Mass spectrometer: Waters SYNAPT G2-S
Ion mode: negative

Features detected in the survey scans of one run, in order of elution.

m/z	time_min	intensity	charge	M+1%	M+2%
358.844	9.86	6.6e2	-	-	-
377.270	9.86	5.8e2	-	-	-
308.915	9.86	5.6e2	-	-	-
374.810	9.86	3.9e2	-	-	-
275.883	9.86	3.5e2	-	-	-
402.906	9.86	2.9e2	-	-	-
142.928	9.86	2.9e2	-	-	-
614.820	9.86	2.8e2	-	-	-
568.750	9.86	2.0e2	-	-	-
712.749	9.86	1.7e2	-	-	-
136.892	9.91	1.2e3	-	-	-
342.872	9.91	1.0e3	1	23	-
206.897	9.91	9.1e2	-	-	-
222.840	9.91	8.4e2	-	-	-
494.818	9.91	6.3e2	-	-	-
264.856	9.91	4.5e2	-	-	-
376.901	9.91	3.9e2	-	-	-
154.946	9.91	3.7e2	-	-	-
840.765	9.91	3.4e2	-	-	-
682.808	9.91	3.1e2	-	-	-
670.767	9.91	3.0e2	-	-	-
612.812	9.91	3.0e2	-	-	-
196.868	9.91	2.8e2	-	-	-
141.923	9.91	2.7e2	-	-	-
238.815	9.91	2.7e2	-	-	-
768.706	9.91	2.5e2	-	-	-
688.748	9.91	2.5e2	-	-	-
172.941	9.91	2.4e2	-	-	-
764.682	9.91	2.1e2	-	-	-
706.723	9.91	1.7e2	-	-	-
238.835	9.99	1.4e3	-	-	-
374.904	9.99	8.3e2	-	-	-
290.858	9.99	5.8e2	-	-	-
510.878	9.99	5.7e2	-	-	-
442.806	9.99	4.4e2	-	-	-
312.837	9.99	3.4e2	-	-	-
646.766	9.99	3.2e2	-	-	-
772.704	9.99	2.9e2	-	-	-
406.853	9.99	2.6e2	-	-	-
788.676	9.99	2.6e2	-	-	-
